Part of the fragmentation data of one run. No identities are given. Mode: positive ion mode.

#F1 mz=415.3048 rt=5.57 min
masses = [149.0596, 233.0718, 353.2144, 413.2873, 415.3037]
heights = [0.063, 0.050, 0.068, 0.122, 1.000]

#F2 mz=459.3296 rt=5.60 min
masses = [95.0816, 229.0801, 369.1940, 371.2136, 457.2581, 457.3141, 459.3307]
heights = [0.033, 0.026, 0.033, 0.031, 0.037, 0.146, 1.000]

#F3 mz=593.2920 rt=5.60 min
masses = [133.0655, 147.0442, 211.0787, 223.0782, 277.1257, 279.1431, 293.1210, 337.1057, 395.2019, 396.2040, 557.2672, 558.2750, 575.2752, 591.4082]
heights = [0.074, 0.074, 0.084, 0.091, 0.099, 0.117, 0.087, 0.134, 0.098, 0.081, 0.269, 0.150, 0.079, 1.000]

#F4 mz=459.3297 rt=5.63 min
masses = [121.1007, 280.2629, 457.2620, 457.3095, 459.3304]
heights = [0.033, 0.029, 0.054, 0.117, 1.000]

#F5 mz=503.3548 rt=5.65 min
masses = [501.3245, 503.3558]
heights = [0.087, 1.000]

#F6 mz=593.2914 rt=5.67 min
masses = [107.0478, 223.0767, 224.0823, 225.0936, 397.1813, 398.1928, 399.1608, 400.1708, 401.1762, 557.2722, 558.2748, 575.2802, 576.2832, 591.4091]
heights = [0.105, 0.255, 0.080, 0.100, 0.094, 0.227, 0.109, 0.110, 0.086, 0.096, 0.087, 0.855, 0.306, 1.000]

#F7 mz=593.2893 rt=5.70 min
masses = [107.0497, 223.0766, 224.0854, 225.0914, 249.0925, 277.1225, 337.1006, 398.1905, 401.1681, 557.2762, 575.2814, 576.2864, 591.3067, 591.4089]
heights = [0.053, 0.114, 0.053, 0.073, 0.051, 0.048, 0.057, 0.091, 0.052, 0.080, 0.313, 0.167, 0.052, 1.000]

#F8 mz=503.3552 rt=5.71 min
masses = [247.0829, 283.1027, 399.1508, 417.1705, 487.3367, 501.2058, 501.2650, 501.3394, 503.3572]
heights = [0.030, 0.029, 0.047, 0.046, 0.032, 0.035, 0.044, 0.122, 1.000]

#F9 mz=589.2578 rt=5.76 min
masses = [89.0596, 133.0681, 223.0736, 225.0926, 237.0876, 265.0845, 329.1206, 337.1033, 503.2224, 571.2479, 573.2647, 575.2846, 587.2255, 589.2616]
heights = [0.454, 0.486, 0.715, 0.391, 0.470, 0.409, 0.441, 0.387, 0.543, 0.562, 0.520, 0.676, 0.448, 1.000]

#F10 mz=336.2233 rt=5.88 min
masses = [105.0340, 109.0995, 149.0598, 151.0643, 215.0218, 241.0766, 247.0834, 259.0887, 294.2447, 336.2244]
heights = [0.213, 0.201, 0.279, 0.164, 0.207, 0.152, 0.348, 0.217, 0.543, 1.000]

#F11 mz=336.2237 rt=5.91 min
masses = [105.0458, 149.0582, 150.0634, 195.1042, 197.0158, 247.0869, 276.2306, 294.2443, 336.2248]
heights = [0.169, 0.305, 0.249, 0.236, 0.253, 0.305, 0.269, 0.522, 1.000]

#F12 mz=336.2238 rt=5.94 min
masses = [150.0618, 195.0960, 197.0133, 215.0184, 247.0839, 294.2489, 336.2247]
heights = [0.313, 0.272, 0.260, 0.260, 0.295, 0.552, 1.000]

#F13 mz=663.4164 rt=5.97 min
masses = [229.0746, 231.0915, 247.0861, 261.1015, 287.1166, 337.1044, 351.1853, 353.2011, 367.1802, 369.1960, 370.2008, 371.2126, 387.2063, 663.4144]
heights = [0.090, 0.067, 0.242, 0.064, 0.116, 0.108, 0.344, 0.152, 0.126, 1.000, 0.176, 0.246, 0.271, 0.128]

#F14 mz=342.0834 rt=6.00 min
masses = [95.0476, 105.0332, 106.0369, 149.0599, 150.0647, 150.9843, 163.0767, 168.9948, 195.0098, 212.9849, 230.9954, 239.0015, 265.0142, 283.0271]
heights = [0.064, 1.000, 0.078, 0.740, 0.066, 0.213, 0.079, 0.135, 0.128, 0.169, 0.089, 0.220, 0.065, 0.270]

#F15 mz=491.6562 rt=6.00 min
masses = [105.0332, 149.0599, 150.0637, 197.0129, 215.0233, 267.0547, 285.0658, 334.0970, 335.0996, 345.0658, 371.0816, 389.0916, 475.1080, 476.1109]
heights = [0.287, 0.518, 0.054, 0.063, 0.101, 0.058, 0.085, 1.000, 0.123, 0.033, 0.123, 0.083, 0.277, 0.079]

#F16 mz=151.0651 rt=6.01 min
masses = [77.0380, 95.0487, 96.0521, 105.0349, 106.0379, 149.0596]
heights = [0.192, 0.292, 0.031, 1.000, 0.152, 0.189]

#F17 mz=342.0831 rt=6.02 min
masses = [95.0493, 105.0333, 106.0372, 149.0595, 150.0623, 150.9848, 163.0764, 168.9949, 195.0108, 212.9854, 230.9952, 239.0013, 265.0143, 283.0268]
heights = [0.067, 1.000, 0.097, 0.832, 0.084, 0.221, 0.069, 0.091, 0.123, 0.228, 0.055, 0.219, 0.095, 0.259]

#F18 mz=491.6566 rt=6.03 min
masses = [105.0332, 149.0599, 150.0636, 197.0127, 215.0235, 267.0549, 285.0651, 334.0970, 335.0996, 345.0654, 371.0812, 389.0911, 475.1077, 476.1105]
heights = [0.320, 0.560, 0.057, 0.062, 0.108, 0.062, 0.095, 1.000, 0.132, 0.036, 0.129, 0.094, 0.306, 0.087]

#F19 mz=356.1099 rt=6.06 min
masses = [105.0331, 106.0356, 119.0494, 149.0598, 150.0635, 179.0016, 197.0140, 215.0230, 267.0567, 285.0626, 291.2319, 311.0809]
heights = [0.404, 0.023, 0.101, 1.000, 0.049, 0.032, 0.098, 0.117, 0.024, 0.059, 0.021, 0.046]

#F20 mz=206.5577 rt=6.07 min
masses = [56.9650, 77.0379, 95.0480, 105.0344, 106.0367, 150.9832, 160.9924, 168.9941, 179.0014, 197.0115, 198.0157]
heights = [0.073, 0.196, 0.219, 1.000, 0.075, 0.136, 0.307, 0.089, 0.299, 0.798, 0.063]

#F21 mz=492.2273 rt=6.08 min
masses = [105.0331, 149.0597, 150.0634, 197.0118, 215.0235, 267.0546, 285.0653, 334.0969, 335.1000, 345.0650, 371.0816, 389.0917, 475.1071, 476.1102]
heights = [0.281, 0.525, 0.051, 0.053, 0.092, 0.056, 0.072, 1.000, 0.116, 0.031, 0.105, 0.094, 0.270, 0.070]

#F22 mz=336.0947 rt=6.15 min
masses = [95.0481, 105.0331, 106.0373, 149.0597, 150.0635, 160.9908, 179.0025, 197.0130, 198.0168, 215.0234, 216.0259, 233.0333, 267.0559, 285.0653]
heights = [0.060, 1.000, 0.105, 0.978, 0.170, 0.110, 0.304, 0.518, 0.039, 0.774, 0.058, 0.048, 0.078, 0.104]

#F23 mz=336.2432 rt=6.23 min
masses = [81.0693, 95.0840, 105.0334, 149.0604, 151.0696, 160.9905, 197.0140, 215.0229, 229.0720, 231.0912, 247.0867, 261.1019, 267.0583, 285.0700]
heights = [0.185, 0.154, 0.995, 1.000, 0.253, 0.253, 0.419, 0.539, 0.156, 0.213, 0.299, 0.195, 0.211, 0.175]

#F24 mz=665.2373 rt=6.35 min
masses = [337.1062, 338.1086, 339.1092, 351.1216, 352.1252, 353.1265, 371.2100]
heights = [0.690, 0.133, 0.022, 1.000, 0.227, 0.028, 0.022]

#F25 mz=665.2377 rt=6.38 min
masses = [247.0846, 337.1057, 337.2363, 338.1094, 339.1122, 351.1218, 352.1250, 353.1281, 353.2016, 367.1780, 371.2129, 663.4280]
heights = [0.021, 0.739, 0.030, 0.127, 0.022, 1.000, 0.201, 0.037, 0.025, 0.023, 0.065, 0.031]

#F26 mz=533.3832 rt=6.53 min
masses = [105.0331, 113.0588, 149.0602, 150.0639, 193.0881, 194.0918, 351.1440, 415.2502, 415.2876, 473.3224, 513.3468, 530.3489, 531.3634, 533.3836]
heights = [0.122, 0.025, 1.000, 0.097, 0.115, 0.027, 0.062, 0.022, 0.085, 0.029, 0.023, 0.030, 0.379, 0.898]

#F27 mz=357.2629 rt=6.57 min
masses = [105.0334, 106.0377, 121.1034, 149.0606, 163.0759, 164.0782, 215.0235, 357.2622]
heights = [0.591, 0.018, 0.019, 0.028, 0.784, 0.037, 0.024, 1.000]

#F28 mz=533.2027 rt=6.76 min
masses = [105.0334, 163.0760, 164.0800, 197.0131, 215.0235, 301.1108, 362.1291, 363.1325, 381.1023, 399.1133, 400.1173, 503.1401, 504.1437, 521.1498]
heights = [0.845, 1.000, 0.124, 0.123, 0.148, 0.326, 0.892, 0.105, 0.188, 0.664, 0.144, 0.938, 0.282, 0.302]

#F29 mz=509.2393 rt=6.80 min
masses = [105.0332, 163.0761, 164.0786, 197.0120, 215.0237, 301.1100, 319.0526, 362.1290, 363.1315, 381.1011, 399.1130, 400.1161, 503.1395, 504.1419]
heights = [0.743, 0.840, 0.130, 0.125, 0.162, 0.398, 0.138, 0.971, 0.120, 0.146, 0.628, 0.140, 1.000, 0.283]

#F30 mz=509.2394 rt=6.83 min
masses = [105.0341, 163.0761, 164.0789, 197.0140, 215.0248, 301.1113, 319.0535, 362.1291, 363.1324, 381.0998, 399.1142, 400.1163, 503.1396, 504.1426]
heights = [0.862, 0.967, 0.113, 0.100, 0.187, 0.492, 0.111, 1.000, 0.096, 0.152, 0.582, 0.142, 0.983, 0.244]

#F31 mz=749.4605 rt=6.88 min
masses = [89.0611, 102.0679, 121.0665, 124.0825, 133.0877, 144.0801, 177.1148, 247.2083, 291.2347, 707.2974, 746.4512, 746.9545, 747.4624, 749.4563]
heights = [0.029, 0.038, 0.027, 0.027, 0.094, 0.030, 0.060, 0.061, 0.057, 0.032, 0.049, 0.047, 0.035, 1.000]

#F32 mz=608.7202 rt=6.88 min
masses = [89.0600, 133.0867, 144.0789, 166.0928, 177.1141, 247.2071, 277.2188, 317.2134, 318.2172, 407.2124, 451.2363, 495.2644, 605.4313, 606.4330]
heights = [0.146, 0.278, 0.121, 0.096, 0.155, 0.142, 0.084, 1.000, 0.107, 0.072, 0.096, 0.086, 0.967, 0.536]

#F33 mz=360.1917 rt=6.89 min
masses = [105.0360, 106.0392, 163.0803, 164.0832, 179.0064, 197.0175, 215.0295]
heights = [0.796, 0.059, 1.000, 0.110, 0.026, 0.039, 0.047]

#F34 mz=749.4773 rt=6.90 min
masses = [89.0616, 121.0677, 124.0836, 133.0902, 144.0812, 166.0961, 177.1171, 247.2128, 291.2401, 451.2437, 746.4592, 746.9691, 747.4742, 749.4695]
heights = [0.035, 0.021, 0.021, 0.104, 0.031, 0.036, 0.069, 0.074, 0.062, 0.021, 0.063, 0.055, 0.034, 1.000]

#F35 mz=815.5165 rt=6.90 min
masses = [89.0618, 133.0899, 144.0808, 166.0953, 177.1175, 188.1094, 247.2127, 291.2395, 451.2468, 495.2690, 812.5053, 813.0126, 813.5253, 815.5115]
heights = [0.031, 0.100, 0.038, 0.038, 0.064, 0.019, 0.062, 0.054, 0.024, 0.021, 0.058, 0.077, 0.051, 1.000]

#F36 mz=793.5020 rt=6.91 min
masses = [89.0622, 133.0895, 144.0809, 166.0961, 177.1177, 247.2138, 291.2409, 407.2178, 451.2458, 495.2714, 790.4894, 790.9987, 791.5121, 793.4976]
heights = [0.030, 0.098, 0.046, 0.031, 0.044, 0.065, 0.050, 0.022, 0.026, 0.021, 0.077, 0.058, 0.044, 1.000]

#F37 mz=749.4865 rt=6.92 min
masses = [89.0631, 133.0909, 144.0832, 166.0971, 177.1199, 247.2170, 291.2441, 407.2221, 451.2492, 495.2743, 746.4692, 746.9757, 747.4868, 749.4787]
heights = [0.040, 0.102, 0.037, 0.022, 0.045, 0.065, 0.048, 0.025, 0.023, 0.021, 0.067, 0.055, 0.029, 1.000]

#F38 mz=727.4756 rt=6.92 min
masses = [89.0625, 121.0696, 133.0914, 144.0832, 166.0971, 177.1206, 247.2163, 291.2437, 407.2206, 451.2493, 724.4590, 724.9609, 725.4685, 727.4653]
heights = [0.034, 0.027, 0.110, 0.035, 0.025, 0.059, 0.066, 0.054, 0.030, 0.022, 0.081, 0.065, 0.033, 1.000]

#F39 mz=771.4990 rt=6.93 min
masses = [89.0628, 133.0910, 144.0831, 166.0984, 177.1203, 188.1113, 247.2169, 291.2440, 407.2230, 451.2491, 768.4846, 768.9932, 769.4965, 771.4933]
heights = [0.037, 0.093, 0.040, 0.028, 0.050, 0.021, 0.061, 0.053, 0.026, 0.023, 0.053, 0.069, 0.035, 1.000]

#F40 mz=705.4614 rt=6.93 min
masses = [133.0912, 163.0819, 247.2163, 365.1515, 366.1552, 702.4409, 705.4510]
heights = [0.032, 0.024, 0.021, 1.000, 0.197, 0.025, 0.336]

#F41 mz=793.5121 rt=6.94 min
masses = [89.0631, 133.0917, 144.0837, 166.0968, 177.1196, 188.1112, 221.1481, 247.2165, 291.2445, 451.2490, 790.4992, 791.0135, 791.5212, 793.5076]
heights = [0.036, 0.100, 0.033, 0.041, 0.054, 0.029, 0.025, 0.053, 0.050, 0.025, 0.066, 0.068, 0.039, 1.000]

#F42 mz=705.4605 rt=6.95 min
masses = [89.0626, 121.0702, 133.0915, 144.0836, 177.1208, 247.2179, 291.2455, 365.1531, 366.1566, 451.2488, 702.4448, 702.9485, 703.4503, 705.4543]
heights = [0.037, 0.023, 0.068, 0.025, 0.039, 0.048, 0.034, 0.757, 0.149, 0.022, 0.064, 0.050, 0.023, 1.000]

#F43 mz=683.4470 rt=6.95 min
masses = [89.0631, 121.0699, 133.0920, 144.0831, 177.1205, 247.2177, 291.2466, 365.1538, 366.1570, 451.2518, 680.4308, 680.9325, 681.4362, 683.4402]
heights = [0.026, 0.026, 0.075, 0.023, 0.030, 0.051, 0.029, 0.028, 0.035, 0.021, 0.071, 0.050, 0.023, 1.000]

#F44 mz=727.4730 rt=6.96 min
masses = [89.0638, 121.0699, 133.0914, 144.0834, 166.0988, 177.1209, 247.2175, 291.2451, 407.2241, 451.2529, 724.4593, 724.9630, 725.4683, 727.4681]
heights = [0.028, 0.017, 0.084, 0.040, 0.024, 0.044, 0.049, 0.042, 0.022, 0.020, 0.063, 0.051, 0.027, 1.000]

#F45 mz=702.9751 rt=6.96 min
masses = [89.0630, 121.0705, 124.0863, 133.0918, 144.0843, 165.0989, 177.1208, 188.1130, 247.2170, 291.2455, 365.1537, 407.2235, 451.2530, 495.2804]
heights = [0.211, 0.121, 0.099, 0.555, 0.205, 0.101, 0.291, 0.105, 0.390, 0.288, 1.000, 0.119, 0.137, 0.124]

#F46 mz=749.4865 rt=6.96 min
masses = [89.0633, 121.0699, 133.0922, 144.0833, 166.0986, 177.1211, 188.1120, 247.2179, 291.2451, 451.2513, 746.4733, 746.9821, 747.5040, 749.4827]
heights = [0.037, 0.023, 0.068, 0.033, 0.029, 0.049, 0.022, 0.062, 0.052, 0.025, 0.066, 0.053, 0.034, 1.000]

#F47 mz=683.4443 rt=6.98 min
masses = [89.0632, 121.0702, 133.0919, 144.0831, 177.1207, 247.2180, 291.2467, 365.1545, 366.1550, 451.2506, 680.4304, 680.9321, 681.4318, 683.4393]
heights = [0.029, 0.025, 0.065, 0.025, 0.035, 0.045, 0.033, 0.019, 0.022, 0.018, 0.061, 0.059, 0.027, 1.000]

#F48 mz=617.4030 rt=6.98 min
masses = [89.0630, 121.0700, 133.0918, 144.0837, 177.1203, 247.2170, 291.2462, 407.2226, 495.2793, 540.0312, 614.3887, 614.8911, 615.3920, 617.3968]
heights = [0.023, 0.028, 0.063, 0.017, 0.028, 0.041, 0.023, 0.014, 0.014, 0.027, 0.083, 0.058, 0.029, 1.000]

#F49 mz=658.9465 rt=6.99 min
masses = [89.0627, 121.0700, 133.0914, 144.0834, 147.0866, 165.0987, 166.0979, 177.1192, 247.2168, 291.2467, 365.1524, 407.2237, 451.2508, 495.2809]
heights = [0.391, 0.345, 1.000, 0.333, 0.231, 0.222, 0.368, 0.391, 0.665, 0.468, 0.538, 0.297, 0.288, 0.208]

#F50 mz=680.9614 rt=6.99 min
masses = [89.0633, 121.0691, 133.0919, 165.0984, 166.0978, 177.1207, 247.2177, 291.2453, 337.1205, 365.1532, 366.1582, 451.2512, 677.4746, 678.4810]
heights = [0.253, 0.134, 0.594, 0.123, 0.136, 0.314, 0.341, 0.280, 0.414, 1.000, 0.278, 0.135, 0.244, 0.175]

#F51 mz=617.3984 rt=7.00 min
masses = [89.0631, 121.0692, 133.0914, 177.1202, 247.2170, 291.2440, 319.2390, 407.2225, 478.0089, 540.0269, 614.3862, 614.8882, 615.3911, 617.3958]
heights = [0.033, 0.030, 0.051, 0.023, 0.041, 0.020, 0.092, 0.017, 0.018, 0.038, 0.091, 0.057, 0.026, 1.000]

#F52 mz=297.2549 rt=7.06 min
masses = [81.0725, 93.0737, 95.0888, 107.0893, 109.1055, 113.0631, 121.1059, 123.1211, 135.1219, 169.1305, 169.1650, 183.1453, 184.1492, 251.2481]
heights = [0.169, 0.072, 0.292, 0.060, 0.194, 0.067, 0.084, 0.060, 0.076, 0.199, 0.312, 1.000, 0.121, 0.165]

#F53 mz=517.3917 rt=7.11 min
masses = [89.0618, 121.0680, 133.0903, 144.0824, 177.1206, 515.3411, 515.3914, 517.3936]
heights = [0.007, 0.006, 0.012, 0.006, 0.007, 0.029, 0.044, 1.000]

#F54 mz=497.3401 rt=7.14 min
masses = [89.0628, 109.1062, 133.0922, 144.0802, 177.1193, 241.2286, 251.0914, 333.1972, 472.8197, 494.3296, 494.8285, 495.3381, 495.8289, 497.3389]
heights = [0.054, 0.015, 0.058, 0.012, 0.021, 0.043, 0.014, 0.018, 0.014, 0.112, 0.093, 0.057, 0.017, 1.000]

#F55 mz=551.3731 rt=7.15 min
masses = [87.0466, 89.0637, 121.0694, 133.0907, 144.0819, 177.1187, 371.2265, 425.2296, 451.2519, 527.3177, 548.3502, 548.8499, 549.3500, 551.3757]
heights = [0.009, 0.024, 0.009, 0.045, 0.007, 0.023, 0.007, 0.007, 0.009, 0.006, 0.024, 0.015, 0.023, 1.000]

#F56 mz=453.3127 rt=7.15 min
masses = [85.1042, 89.0642, 133.0924, 177.1198, 241.2301, 275.1231, 277.1107, 353.2169, 371.2367, 428.2940, 450.3026, 450.8046, 451.3024, 453.3116]
heights = [0.026, 0.067, 0.068, 0.064, 0.102, 0.030, 0.034, 0.025, 0.024, 0.029, 0.360, 0.281, 0.110, 1.000]

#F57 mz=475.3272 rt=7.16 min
masses = [133.0909, 472.3174, 472.8212, 473.3645, 475.3254]
heights = [0.029, 0.129, 0.075, 1.000, 0.462]

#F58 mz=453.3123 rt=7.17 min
masses = [89.0621, 133.0906, 205.0570, 241.2266, 251.0672, 251.0891, 277.1052, 353.2158, 371.2293, 428.2882, 450.3026, 450.8051, 451.3059, 453.3120]
heights = [0.074, 0.089, 0.030, 0.051, 0.031, 0.052, 0.048, 0.025, 0.032, 0.036, 0.428, 0.270, 0.148, 1.000]

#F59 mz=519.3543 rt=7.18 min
masses = [89.0620, 133.0916, 177.1193, 516.3442, 516.3924, 516.8478, 517.3962, 519.3538]
heights = [0.020, 0.046, 0.021, 0.113, 0.025, 0.087, 0.923, 1.000]

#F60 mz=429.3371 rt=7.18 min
masses = [89.0619, 119.0897, 133.0914, 147.1207, 207.0607, 225.0737, 251.0898, 277.0805, 277.1088, 369.1838, 406.2741, 406.7688, 427.3270, 429.3367]
heights = [0.018, 0.011, 0.019, 0.008, 0.010, 0.010, 0.026, 0.009, 0.022, 0.024, 0.026, 0.010, 0.013, 1.000]

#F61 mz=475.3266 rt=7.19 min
masses = [89.0630, 133.0907, 371.2265, 472.3169, 472.8170, 473.3639, 475.3253]
heights = [0.047, 0.052, 0.025, 0.194, 0.176, 1.000, 0.839]

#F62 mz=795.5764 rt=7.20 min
masses = [133.0907, 793.5595, 795.5764]
heights = [0.006, 0.024, 1.000]

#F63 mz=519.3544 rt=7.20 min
masses = [89.0623, 133.0910, 177.1189, 516.3423, 516.8471, 517.3945, 519.3530]
heights = [0.037, 0.050, 0.027, 0.128, 0.084, 0.875, 1.000]

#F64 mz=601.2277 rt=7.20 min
masses = [89.0618, 133.0913, 177.1195, 233.0878, 234.0912, 261.1219, 381.1107, 382.1160, 479.1327, 479.1863, 480.1895, 599.3810, 599.4271, 601.2274]
heights = [0.014, 0.038, 0.015, 0.156, 0.017, 0.008, 0.192, 0.035, 0.008, 0.123, 0.036, 0.017, 0.008, 1.000]

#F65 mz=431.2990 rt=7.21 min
masses = [133.0923, 207.0626, 251.0931, 277.1066, 406.2740, 428.2879, 428.7903, 429.3365, 431.2974]
heights = [0.037, 0.032, 0.027, 0.044, 0.030, 0.281, 0.186, 1.000, 0.264]

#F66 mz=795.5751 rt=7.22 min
masses = [133.0903, 793.5601, 795.5750]
heights = [0.005, 0.018, 1.000]

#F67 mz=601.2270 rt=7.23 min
masses = [89.0629, 133.0908, 163.0803, 177.1208, 233.0885, 234.0900, 381.1090, 382.1159, 479.1878, 480.1930, 598.5153, 599.3728, 599.4329, 601.2276]
heights = [0.038, 0.055, 0.013, 0.029, 0.200, 0.029, 0.250, 0.080, 0.134, 0.037, 0.014, 0.015, 0.013, 1.000]

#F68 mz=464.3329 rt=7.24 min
masses = [83.0880, 85.1050, 89.0618, 99.1172, 133.0916, 177.1214, 283.1902, 289.1749, 318.2164, 333.2005, 337.1749, 375.2119, 415.2053, 433.2137]
heights = [0.159, 0.264, 0.936, 0.176, 1.000, 0.469, 0.244, 0.181, 0.195, 0.301, 0.168, 0.166, 0.201, 0.461]

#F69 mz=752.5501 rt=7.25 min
masses = [749.5255, 752.5499]
heights = [0.023, 1.000]

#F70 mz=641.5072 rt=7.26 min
masses = [71.0878, 85.1039, 89.0626, 113.1336, 127.1529, 133.0908, 177.1199, 221.1463, 227.2452, 406.2722, 415.2683, 459.2998, 639.4330, 639.9125]
heights = [0.044, 0.124, 0.413, 0.049, 0.076, 1.000, 0.358, 0.100, 0.052, 0.052, 0.043, 0.055, 0.567, 0.048]

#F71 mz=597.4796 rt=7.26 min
masses = [71.0879, 85.1022, 89.0630, 133.0906, 134.0952, 149.0656, 163.0820, 177.1191, 221.1472, 233.0883, 381.1090, 428.2819, 479.1851, 595.4038]
heights = [0.087, 0.119, 0.484, 1.000, 0.095, 0.083, 0.070, 0.400, 0.104, 0.126, 0.263, 0.098, 0.118, 0.917]

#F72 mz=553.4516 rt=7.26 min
masses = [71.0870, 85.1036, 89.0623, 113.1346, 117.0954, 127.1534, 133.0910, 177.1187, 283.1886, 327.2102, 333.2016, 340.2300, 371.2419, 551.3762]
heights = [0.077, 0.059, 0.374, 0.044, 0.041, 0.053, 0.662, 0.373, 0.049, 0.053, 0.080, 0.046, 0.051, 1.000]

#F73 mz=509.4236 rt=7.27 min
masses = [71.0876, 85.1035, 89.0622, 111.1211, 133.0911, 177.1189, 221.1494, 283.1845, 289.1727, 327.2154, 333.1967, 362.2459, 465.4113, 507.3474]
heights = [0.038, 0.080, 0.331, 0.043, 0.509, 0.197, 0.040, 0.033, 0.033, 0.054, 0.048, 0.034, 0.033, 1.000]

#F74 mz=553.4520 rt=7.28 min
masses = [85.1038, 89.0619, 133.0907, 134.0930, 177.1194, 221.1466, 283.1857, 318.2158, 333.2014, 371.2394, 377.2312, 384.2612, 509.4199, 551.3746]
heights = [0.134, 0.428, 1.000, 0.118, 0.382, 0.116, 0.079, 0.089, 0.079, 0.064, 0.064, 0.063, 0.061, 0.895]

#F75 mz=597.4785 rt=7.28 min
masses = [71.0865, 85.1040, 87.0465, 89.0623, 113.1363, 117.0979, 127.1528, 133.0906, 134.0945, 177.1183, 221.1492, 233.0867, 381.1097, 595.4043]
heights = [0.058, 0.090, 0.055, 0.417, 0.057, 0.061, 0.064, 1.000, 0.069, 0.406, 0.085, 0.096, 0.097, 0.330]

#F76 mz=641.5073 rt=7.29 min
masses = [71.0873, 85.1039, 87.0466, 89.0624, 111.1216, 113.1369, 117.0942, 127.1528, 133.0907, 134.0932, 177.1182, 221.1449, 384.2585, 639.4327]
heights = [0.056, 0.110, 0.062, 0.474, 0.059, 0.063, 0.080, 0.053, 1.000, 0.061, 0.480, 0.088, 0.077, 0.141]

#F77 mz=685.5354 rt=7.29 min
masses = [71.0869, 85.1048, 89.0623, 117.0953, 127.1519, 133.0911, 134.0943, 175.1060, 177.1195, 221.1461, 315.3014, 362.2498, 683.4577, 685.5266]
heights = [0.064, 0.094, 0.499, 0.094, 0.065, 1.000, 0.071, 0.061, 0.494, 0.119, 0.068, 0.073, 0.124, 0.071]

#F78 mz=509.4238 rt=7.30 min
masses = [71.0871, 85.1039, 89.0625, 113.1365, 133.0903, 134.0938, 166.0984, 177.1195, 221.1490, 283.1851, 289.1690, 327.2157, 333.2025, 507.3469]
heights = [0.080, 0.169, 0.683, 0.095, 1.000, 0.105, 0.065, 0.525, 0.069, 0.081, 0.100, 0.147, 0.142, 0.787]

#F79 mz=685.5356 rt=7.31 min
masses = [85.1040, 89.0625, 113.1365, 117.0951, 127.1529, 131.0740, 133.0908, 134.0933, 177.1190, 183.2171, 221.1477, 315.3029, 683.4570, 685.5347]
heights = [0.071, 0.407, 0.079, 0.082, 0.065, 0.074, 1.000, 0.070, 0.439, 0.092, 0.159, 0.075, 0.097, 0.065]

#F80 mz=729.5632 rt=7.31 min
masses = [85.1030, 89.0623, 113.1357, 117.0932, 127.1533, 133.0906, 134.0930, 177.1186, 183.2195, 221.1467, 271.2750, 315.3029, 406.2721, 727.4832]
heights = [0.127, 0.368, 0.067, 0.083, 0.072, 1.000, 0.087, 0.477, 0.121, 0.146, 0.071, 0.075, 0.073, 0.072]

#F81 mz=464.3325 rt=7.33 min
masses = [71.0874, 85.1037, 89.0625, 111.1210, 124.0855, 127.1537, 133.0905, 177.1172, 283.1873, 289.1726, 333.1967, 377.2252, 433.2047, 464.3269]
heights = [0.089, 0.167, 0.946, 0.141, 0.070, 0.074, 1.000, 0.324, 0.104, 0.122, 0.148, 0.077, 0.104, 0.074]

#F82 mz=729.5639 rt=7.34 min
masses = [85.1029, 89.0621, 113.1374, 117.0938, 127.1518, 133.0905, 134.0953, 177.1194, 183.2175, 221.1476, 428.2859, 450.2997, 680.4616, 695.4274]
heights = [0.106, 0.456, 0.072, 0.109, 0.060, 1.000, 0.074, 0.449, 0.108, 0.131, 0.076, 0.053, 0.054, 0.059]

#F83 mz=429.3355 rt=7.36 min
masses = [89.0622, 133.0903, 145.1061, 207.0623, 233.0803, 251.0898, 277.1086, 303.1216, 406.2725, 406.7769, 429.3356]
heights = [0.020, 0.014, 0.006, 0.010, 0.010, 0.014, 0.013, 0.006, 0.014, 0.006, 1.000]

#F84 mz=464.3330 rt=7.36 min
masses = [71.0874, 85.1036, 89.0624, 113.1361, 127.1529, 133.0905, 134.0927, 177.1189, 195.1231, 239.1545, 283.1852, 289.1743, 333.1997, 415.1981]
heights = [0.134, 0.243, 0.834, 0.073, 0.076, 1.000, 0.102, 0.355, 0.068, 0.101, 0.172, 0.097, 0.098, 0.079]

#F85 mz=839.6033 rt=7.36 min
masses = [133.0911, 836.6522, 837.5861, 839.6022]
heights = [0.007, 0.007, 0.007, 1.000]

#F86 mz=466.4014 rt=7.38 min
masses = [71.0876, 85.1034, 89.0625, 97.1042, 99.1203, 127.1529, 133.0908, 144.0827, 177.1191, 195.1287, 239.1587, 283.1855, 289.1719, 377.2314]
heights = [0.151, 0.279, 0.880, 0.056, 0.062, 0.062, 1.000, 0.075, 0.298, 0.097, 0.103, 0.139, 0.095, 0.065]

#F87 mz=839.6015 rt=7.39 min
masses = [133.0903, 836.6520, 837.5858, 839.6027]
heights = [0.007, 0.006, 0.005, 1.000]

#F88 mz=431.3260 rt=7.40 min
masses = [89.0623, 133.0928, 233.0795, 251.0865, 277.1047, 428.2884, 428.7883, 429.3360]
heights = [0.026, 0.049, 0.028, 0.028, 0.044, 0.240, 0.223, 1.000]

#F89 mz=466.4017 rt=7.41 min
masses = [71.0882, 85.1031, 87.0451, 89.0623, 133.0905, 134.0927, 145.1077, 177.1200, 195.1307, 239.1575, 283.1865, 318.2169, 333.2033, 377.2304]
heights = [0.137, 0.162, 0.071, 0.860, 1.000, 0.073, 0.055, 0.444, 0.086, 0.097, 0.149, 0.069, 0.117, 0.057]

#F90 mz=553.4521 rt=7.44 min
masses = [71.0882, 85.1046, 89.0623, 127.1534, 133.0910, 134.0947, 177.1192, 183.2180, 221.1460, 296.2058, 318.2200, 340.2317, 340.7327, 371.2419]
heights = [0.079, 0.140, 0.647, 0.073, 1.000, 0.080, 0.316, 0.083, 0.061, 0.054, 0.062, 0.104, 0.055, 0.078]

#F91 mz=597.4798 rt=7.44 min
masses = [71.0872, 85.1041, 89.0627, 113.1352, 117.0967, 127.1522, 133.0904, 134.0935, 177.1185, 183.2190, 221.1483, 318.2177, 384.2603, 415.2715]
heights = [0.051, 0.107, 0.635, 0.068, 0.057, 0.081, 1.000, 0.087, 0.436, 0.115, 0.089, 0.084, 0.056, 0.070]

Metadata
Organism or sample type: Homo sapiens
Instrument: maXis
Preparation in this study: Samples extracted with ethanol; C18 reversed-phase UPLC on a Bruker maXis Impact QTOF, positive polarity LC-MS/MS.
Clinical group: healthy late preterm infant
Material: skin swab
Method: C18 RP-UPLC maXis Impact positive mode
Tags: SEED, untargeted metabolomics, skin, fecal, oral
